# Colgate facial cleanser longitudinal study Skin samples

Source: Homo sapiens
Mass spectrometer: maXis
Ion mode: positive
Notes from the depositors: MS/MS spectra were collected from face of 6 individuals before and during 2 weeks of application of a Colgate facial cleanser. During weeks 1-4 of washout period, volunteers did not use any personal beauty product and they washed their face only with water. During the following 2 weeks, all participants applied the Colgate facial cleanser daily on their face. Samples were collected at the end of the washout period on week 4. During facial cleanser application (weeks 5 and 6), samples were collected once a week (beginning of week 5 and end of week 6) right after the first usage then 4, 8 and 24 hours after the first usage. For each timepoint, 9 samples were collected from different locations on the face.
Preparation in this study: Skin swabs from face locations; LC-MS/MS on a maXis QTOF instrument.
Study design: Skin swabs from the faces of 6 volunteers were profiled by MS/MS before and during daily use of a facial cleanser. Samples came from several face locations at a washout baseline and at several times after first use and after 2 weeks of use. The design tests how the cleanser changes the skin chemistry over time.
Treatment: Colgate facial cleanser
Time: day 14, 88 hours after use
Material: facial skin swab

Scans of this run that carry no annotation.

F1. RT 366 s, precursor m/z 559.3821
{"peakList": [[89.056,115],[103.051,37],[109.099,45],[118.088,42],[121.060,57],[131.068,75],[133.085,350],[155.174,41],[163.114,57],[165.088,79],[165.127,37],[175.115,39],[177.111,170],[178.112,37],[214.112,37],[221.137,64],[233.189,223],[234.189,57],[237.227,42],[265.170,69],[275.230,41],[277.212,533],[278.217,97],[279.222,77],[315.184,54],[321.237,114],[322.968,38],[343.267,38],[420.337,39],[428.314,38],[447.258,278],[448.267,79],[471.329,48],[543.372,49],[557.312,38],[559.384,1000]]}

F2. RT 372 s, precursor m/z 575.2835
{"peakList": [[89.058,50],[91.079,14],[103.041,13],[133.085,87],[134.089,28],[169.197,21],[177.111,128],[195.122,11],[213.041,26],[221.136,54],[227.129,12],[239.152,23],[257.248,72],[258.249,16],[265.165,31],[283.173,26],[293.202,12],[301.273,24],[307.223,40],[327.201,115],[345.291,12],[367.286,13],[408.362,17],[455.334,14],[456.335,15],[495.386,1000],[496.322,13],[496.391,307],[496.448,12],[497.400,46],[498.398,27],[513.402,31],[557.380,12],[573.231,13],[573.275,11],[575.280,444]]}

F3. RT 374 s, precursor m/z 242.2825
{"peakList": [[97.100,75],[185.111,44],[201.186,119],[239.247,29],[239.834,13],[242.281,1000]]}

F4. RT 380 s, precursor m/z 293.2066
{"peakList": [[95.082,630],[121.098,630],[123.081,360],[141.089,480],[151.117,660],[155.121,590],[177.096,720],[195.017,740],[203.173,370],[219.114,620],[233.113,750],[263.198,110],[271.105,410],[277.215,490],[291.242,1000],[291.323,350]]}

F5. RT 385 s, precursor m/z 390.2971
{"peakList": [[121.101,66],[123.119,63],[149.022,34],[167.034,142],[177.088,63],[187.116,102],[225.034,69],[225.221,107],[231.174,25],[253.001,62],[265.207,62],[265.249,82],[277.225,44],[285.241,80],[300.092,105],[303.226,46],[316.141,43],[320.224,60],[325.173,44],[326.308,58],[327.016,46],[329.286,56],[342.238,48],[353.175,53],[366.171,51],[369.182,24],[371.176,44],[390.296,1000]]}

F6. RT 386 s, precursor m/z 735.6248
{"peakList": [[106.087,296],[184.072,287],[201.140,273],[212.161,229],[231.159,238],[233.122,233],[243.179,233],[257.232,224],[267.130,206],[271.166,229],[281.245,314],[282.253,327],[357.200,224],[363.219,247],[364.261,215],[365.325,229],[367.242,318],[368.314,1000],[369.330,686],[383.183,224],[417.303,287],[419.194,229],[420.236,242],[420.339,354],[472.290,256],[485.241,247],[544.957,318],[555.269,305],[569.304,229],[575.368,242],[627.348,211],[641.471,260],[659.366,287],[707.355,211],[732.421,574],[733.398,713]]}

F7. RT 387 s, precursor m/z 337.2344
{"peakList": [[97.099,5],[99.119,21],[143.003,32],[206.196,18],[231.168,22],[249.216,15],[263.069,5],[283.140,15],[291.197,29],[319.187,20],[319.287,20],[320.272,14],[334.223,5],[337.232,1000]]}

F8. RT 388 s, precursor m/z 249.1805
{"peakList": [[124.085,135],[167.102,251],[175.144,111],[177.120,149],[249.179,1000]]}

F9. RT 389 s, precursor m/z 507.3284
{"peakList": [[85.097,18],[99.080,38],[153.095,34],[159.114,20],[167.106,44],[169.093,45],[171.060,53],[203.105,17],[209.078,19],[215.186,39],[221.133,22],[246.187,28],[249.173,21],[262.148,27],[263.232,27],[277.137,8],[279.240,15],[294.234,10],[320.298,13],[333.190,30],[351.298,19],[367.312,17],[377.188,11],[381.146,38],[392.241,18],[392.319,33],[393.194,29],[420.307,17],[421.211,18],[431.228,10],[435.242,47],[446.257,25],[457.352,18],[469.311,17],[505.343,17],[507.329,1000]]}

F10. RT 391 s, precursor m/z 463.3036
{"peakList": [[109.095,34],[113.130,59],[123.041,61],[155.080,42],[166.102,46],[167.147,72],[177.115,107],[189.119,62],[203.174,48],[208.115,69],[222.092,57],[225.140,39],[239.154,52],[275.236,34],[299.254,57],[305.227,43],[317.211,55],[319.228,54],[334.265,46],[336.028,39],[338.171,46],[356.263,43],[385.296,39],[401.259,42],[402.101,32],[405.199,46],[407.165,30],[421.249,51],[425.304,54],[441.017,39],[443.279,54],[445.288,54],[458.395,43],[461.289,70],[461.383,29],[463.298,1000]]}

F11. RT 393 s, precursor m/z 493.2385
{"peakList": [[132.061,66],[137.137,74],[166.092,92],[177.109,66],[177.130,72],[191.142,130],[207.069,60],[209.189,120],[215.181,75],[227.183,67],[283.173,64],[285.239,74],[297.250,76],[301.240,83],[325.236,68],[327.201,79],[362.318,61],[363.175,67],[370.740,90],[375.171,67],[379.182,66],[419.346,68],[421.217,243],[422.269,75],[430.378,93],[431.370,66],[433.313,64],[445.331,63],[446.381,120],[447.274,87],[473.341,179],[490.318,108],[490.385,1000],[491.316,294],[491.389,434],[493.239,981]]}

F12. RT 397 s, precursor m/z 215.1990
{"peakList": [[85.101,194],[89.058,130],[125.093,197],[157.989,186],[215.198,1000]]}

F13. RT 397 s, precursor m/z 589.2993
{"peakList": [[91.055,161],[133.084,261],[137.063,161],[147.119,114],[159.077,116],[159.113,112],[161.113,106],[167.104,120],[177.092,151],[177.112,96],[181.126,122],[196.974,94],[211.144,157],[215.084,161],[217.169,136],[223.160,98],[226.076,102],[227.126,110],[227.242,122],[231.130,106],[267.160,120],[276.203,165],[280.099,187],[281.240,143],[283.174,94],[297.234,106],[315.281,108],[321.247,106],[397.295,104],[409.337,128],[440.310,108],[509.404,638],[510.409,179],[554.440,104],[587.394,224],[589.302,1000]]}

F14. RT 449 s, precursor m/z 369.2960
{"peakList": [[155.013,60],[170.159,67],[177.154,61],[186.978,42],[211.129,38],[219.033,45],[237.118,60],[251.164,53],[273.223,68],[274.139,21],[286.170,39],[289.317,16],[297.226,67],[324.319,59],[345.196,45],[351.299,48],[367.174,61],[367.229,88],[367.279,895],[367.372,38],[369.293,1000]]}

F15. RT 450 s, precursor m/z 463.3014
{"peakList": [[100.111,28],[165.126,14],[171.141,38],[173.166,19],[181.084,40],[192.107,26],[195.170,26],[201.164,15],[221.168,22],[221.186,22],[222.164,22],[226.218,21],[227.214,20],[232.126,23],[256.226,20],[278.159,21],[285.014,29],[285.239,19],[299.287,18],[307.226,25],[311.265,28],[314.265,26],[330.285,21],[351.112,20],[369.778,16],[379.333,19],[384.296,23],[391.178,30],[405.365,15],[449.387,15],[460.341,17],[460.884,15],[461.234,26],[461.284,21],[461.339,16],[463.302,1000]]}

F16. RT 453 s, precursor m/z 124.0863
{"peakList": [[123.090,113],[123.963,754],[124.086,1000],[124.460,24]]}

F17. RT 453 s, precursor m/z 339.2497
{"peakList": [[99.118,78],[101.055,89],[142.030,28],[147.101,122],[169.050,81],[171.112,52],[205.197,75],[209.091,125],[223.206,91],[241.218,70],[265.255,70],[275.867,19],[283.265,89],[287.273,91],[297.122,89],[305.284,92],[321.316,108],[337.104,280],[337.162,62],[337.185,69],[337.231,284],[339.250,1000]]}

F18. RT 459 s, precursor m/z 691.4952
{"peakList": [[99.044,37],[107.081,32],[109.101,32],[110.076,29],[121.101,39],[133.086,32],[177.112,33],[177.168,28],[183.099,51],[184.070,36],[185.116,34],[201.127,30],[205.082,29],[207.139,45],[212.124,33],[219.184,37],[223.135,42],[227.085,30],[234.121,34],[237.106,32],[238.176,28],[275.272,28],[293.240,36],[295.236,39],[306.213,48],[345.163,31],[363.181,33],[375.194,37],[385.236,35],[399.251,33],[468.331,31],[632.823,33],[659.477,36],[688.453,33],[689.497,97],[691.494,1000]]}

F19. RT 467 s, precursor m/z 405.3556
{"peakList": [[89.061,366],[113.059,167],[123.116,126],[133.083,175],[150.090,143],[151.092,148],[151.112,66],[164.991,68],[171.135,104],[177.111,160],[187.145,167],[195.122,935],[196.126,117],[197.129,102],[211.234,158],[229.194,99],[261.148,90],[271.245,68],[297.253,99],[308.290,167],[360.338,136],[361.322,99],[387.795,58],[403.282,762],[405.353,1000]]}

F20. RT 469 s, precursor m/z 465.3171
{"peakList": [[85.102,13],[99.077,11],[121.102,11],[124.086,14],[153.057,11],[153.104,11],[167.069,13],[171.134,10],[182.082,7],[187.094,8],[193.095,11],[203.073,11],[205.087,8],[211.095,13],[212.161,8],[227.199,10],[239.160,8],[271.233,8],[278.800,8],[281.129,12],[285.021,8],[297.242,14],[313.272,62],[357.212,9],[369.301,7],[384.357,10],[387.327,8],[407.328,283],[408.327,39],[419.342,14],[427.313,16],[445.247,11],[449.309,7],[463.251,24],[463.382,19],[465.317,1000]]}

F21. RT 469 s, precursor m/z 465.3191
{"peakList": [[89.059,30],[121.094,19],[135.116,22],[161.102,19],[161.132,19],[166.127,19],[167.065,18],[169.199,18],[177.113,44],[194.149,25],[228.140,18],[231.135,18],[239.239,18],[247.160,20],[281.251,21],[311.166,19],[313.273,23],[314.276,20],[335.248,16],[337.165,19],[358.669,19],[371.175,25],[375.325,15],[386.287,16],[390.154,22],[407.329,460],[408.338,24],[419.133,16],[421.380,14],[423.276,17],[427.315,47],[463.192,18],[463.308,42],[463.359,29],[463.385,20],[465.317,1000]]}

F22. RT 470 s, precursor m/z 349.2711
{"peakList": [[89.059,19],[95.082,23],[179.145,19],[209.115,15],[249.099,25],[282.274,26],[293.180,16],[313.270,17],[347.182,22],[347.253,33],[349.269,1000]]}

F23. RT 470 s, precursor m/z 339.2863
{"peakList": [[163.147,135],[168.159,25],[169.040,90],[173.025,90],[205.160,80],[217.115,90],[235.124,78],[251.234,109],[275.333,29],[282.283,86],[293.244,186],[294.247,74],[296.262,96],[303.304,47],[337.100,258],[337.300,76],[339.284,1000]]}

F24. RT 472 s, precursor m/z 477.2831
{"peakList": [[147.117,36],[159.113,20],[165.043,23],[166.051,28],[167.102,31],[181.085,67],[186.122,31],[193.162,40],[206.076,18],[233.151,29],[239.106,18],[251.059,22],[299.257,60],[301.257,32],[313.275,26],[314.274,35],[345.154,31],[361.151,15],[363.180,22],[388.205,20],[397.329,1000],[398.332,204],[399.321,23],[419.236,21],[423.358,36],[431.384,23],[439.352,14],[441.365,23],[457.377,14],[463.403,27],[474.377,14],[475.271,11],[475.293,15],[475.345,118],[475.435,19]]}

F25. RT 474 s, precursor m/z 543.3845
{"peakList": [[93.068,15],[129.050,14],[132.108,19],[149.062,19],[163.154,13],[167.109,14],[197.132,16],[227.134,10],[235.092,18],[243.123,16],[247.125,12],[256.268,11],[263.115,16],[264.243,12],[267.266,16],[272.192,21],[282.205,12],[283.174,10],[311.291,14],[313.269,12],[324.191,12],[328.186,10],[356.318,13],[415.241,10],[427.297,17],[427.367,16],[447.252,11],[481.329,13],[485.375,14],[524.426,10],[525.446,13],[525.929,14],[540.385,9],[540.415,13],[541.365,21],[543.387,1000]]}

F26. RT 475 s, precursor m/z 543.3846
{"peakList": [[99.083,60],[109.022,62],[147.116,36],[149.058,38],[175.074,48],[177.109,60],[183.099,66],[187.144,39],[201.142,49],[208.103,34],[217.132,65],[217.191,54],[227.091,49],[228.085,53],[229.141,42],[270.179,42],[279.155,82],[285.136,86],[291.223,68],[299.181,67],[312.298,53],[401.687,72],[427.311,61],[463.413,105],[465.351,71],[469.342,179],[470.347,78],[485.301,36],[485.387,49],[505.411,35],[523.427,51],[524.479,35],[541.284,87],[541.363,258],[541.418,88],[543.386,1000]]}

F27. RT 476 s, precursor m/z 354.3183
{"peakList": [[95.018,163],[97.062,116],[121.100,178],[129.095,173],[164.153,161],[165.126,136],[177.166,128],[181.191,30],[183.107,141],[193.195,205],[230.148,69],[239.217,136],[247.236,32],[265.256,151],[266.258,121],[271.253,126],[284.276,109],[291.264,158],[292.228,82],[319.379,126],[331.303,657],[332.315,109],[352.303,86],[354.316,1000]]}

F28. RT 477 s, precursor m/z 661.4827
{"peakList": [[115.074,33],[117.087,40],[161.135,37],[175.139,27],[189.162,33],[190.096,33],[193.141,23],[205.156,28],[211.157,32],[244.170,25],[249.190,34],[254.259,26],[263.132,23],[267.274,35],[291.273,31],[306.215,39],[313.267,38],[327.084,25],[331.173,46],[333.161,34],[361.207,26],[383.245,33],[407.190,25],[425.387,25],[445.276,35],[461.341,25],[491.377,38],[561.355,53],[565.432,31],[580.352,26],[606.313,31],[606.413,26],[641.519,38],[659.380,33],[659.452,86],[661.485,1000]]}

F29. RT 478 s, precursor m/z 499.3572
{"peakList": [[122.103,48],[125.095,61],[133.081,66],[146.988,95],[165.096,68],[174.088,63],[181.103,58],[191.136,56],[195.121,209],[197.087,50],[201.145,45],[211.097,49],[217.137,58],[227.127,67],[233.085,45],[252.234,48],[280.260,87],[312.301,72],[323.265,56],[351.265,62],[402.288,51],[413.306,44],[419.374,756],[420.370,235],[425.328,218],[428.366,38],[455.367,41],[461.303,54],[481.442,68],[482.461,42],[483.370,43],[495.331,41],[496.383,74],[497.276,51],[497.362,146],[499.358,1000]]}

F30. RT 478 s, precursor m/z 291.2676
{"peakList": [[175.145,500],[207.218,1000],[247.242,500],[273.254,338],[289.033,485],[289.251,838]]}

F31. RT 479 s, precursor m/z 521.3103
{"peakList": [[95.082,44],[97.067,30],[99.080,99],[109.064,33],[115.057,36],[122.106,30],[133.102,45],[155.138,33],[175.137,57],[177.112,60],[223.086,33],[227.195,25],[234.182,49],[251.186,26],[309.199,30],[310.216,30],[323.181,25],[337.237,31],[365.264,33],[402.275,24],[427.258,27],[440.050,22],[441.279,33],[441.353,1000],[441.928,27],[442.356,289],[443.358,25],[450.360,30],[503.320,29],[506.382,23],[507.418,67],[518.268,32],[518.391,61],[518.463,23],[519.290,23],[519.372,41]]}

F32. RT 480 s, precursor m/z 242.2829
{"peakList": [[241.136,64],[242.282,1000]]}

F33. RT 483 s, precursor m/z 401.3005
{"peakList": [[105.069,40],[161.098,50],[175.011,52],[175.109,27],[190.136,63],[244.289,54],[247.066,29],[255.172,27],[258.142,43],[261.074,12],[267.211,36],[296.306,94],[315.212,42],[316.201,29],[341.251,70],[355.266,30],[359.181,36],[360.188,21],[383.332,37],[384.334,37],[399.150,35],[399.272,16],[399.318,102],[401.301,1000]]}

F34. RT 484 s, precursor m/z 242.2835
{"peakList": [[84.079,76],[242.285,1000]]}

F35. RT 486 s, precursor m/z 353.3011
{"peakList": [[109.088,22],[113.076,66],[135.091,58],[147.084,19],[165.092,48],[211.171,83],[271.246,64],[289.881,18],[291.268,26],[308.271,86],[313.282,66],[331.302,258],[332.300,79],[346.252,34],[351.206,117],[353.301,1000]]}

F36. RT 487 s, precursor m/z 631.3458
{"peakList": [[101.063,27],[111.073,22],[125.056,21],[133.085,21],[133.105,24],[175.094,21],[177.120,27],[202.120,30],[221.133,21],[221.161,21],[229.193,19],[258.120,21],[262.158,34],[265.143,28],[267.209,21],[287.142,20],[333.169,20],[357.330,21],[359.213,25],[363.164,72],[389.297,31],[438.390,20],[443.392,23],[469.335,23],[511.395,116],[524.376,23],[551.381,37],[551.456,25],[552.385,28],[553.445,43],[571.428,36],[572.422,20],[588.452,20],[629.413,466],[629.682,22],[631.342,1000]]}

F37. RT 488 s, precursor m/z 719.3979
{"peakList": [[133.082,15],[160.121,9],[175.132,8],[177.110,13],[212.020,11],[222.141,9],[225.259,8],[245.133,9],[247.104,7],[261.125,9],[261.145,8],[268.143,9],[273.165,7],[283.111,14],[289.149,9],[293.127,9],[338.213,7],[355.226,10],[376.187,8],[391.245,10],[429.294,9],[555.432,7],[562.430,8],[599.452,51],[600.477,17],[615.483,11],[618.446,18],[619.437,9],[640.454,9],[715.490,18],[716.462,11],[716.505,12],[717.418,11],[717.481,25],[717.536,14],[719.397,1000]]}

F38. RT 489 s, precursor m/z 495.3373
{"peakList": [[89.056,53],[93.067,61],[115.107,135],[117.086,76],[166.055,51],[173.150,95],[176.102,58],[181.132,74],[192.143,50],[197.143,49],[211.143,67],[222.152,60],[235.114,54],[243.178,141],[255.221,52],[256.224,51],[259.164,86],[272.265,54],[280.172,69],[298.276,58],[313.191,50],[335.268,47],[382.296,49],[389.235,50],[409.310,63],[419.104,54],[470.403,63],[476.441,66],[479.513,88],[480.465,57],[492.364,50],[493.345,1000],[493.550,54]]}

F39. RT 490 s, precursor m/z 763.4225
{"peakList": [[139.075,18],[149.022,11],[172.125,16],[178.164,17],[198.131,12],[202.090,10],[262.081,12],[267.264,12],[277.213,12],[287.203,16],[309.127,11],[311.215,13],[322.230,12],[363.205,12],[370.348,15],[399.206,17],[401.354,18],[425.300,11],[435.356,12],[450.323,11],[479.284,19],[520.317,11],[579.485,12],[642.620,11],[643.471,72],[644.474,46],[660.447,20],[661.464,16],[662.488,27],[663.474,12],[666.629,12],[717.485,11],[737.517,11],[761.499,31],[761.560,15],[763.421,1000]]}

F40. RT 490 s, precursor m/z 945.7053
{"peakList": [[89.062,68],[101.094,183],[115.076,59],[115.111,441],[117.089,158],[159.136,59],[173.129,72],[173.155,1000],[174.152,99],[184.103,61],[189.129,74],[191.100,63],[191.162,135],[217.181,84],[231.193,427],[236.158,73],[247.191,127],[249.203,204],[250.187,74],[289.242,108],[290.241,164],[291.063,60],[291.213,118],[305.235,59],[309.235,59],[347.276,106],[349.263,90],[375.238,64],[377.204,72],[413.102,68],[423.346,81],[463.380,71],[531.245,65],[941.546,68],[943.541,85],[945.700,155]]}
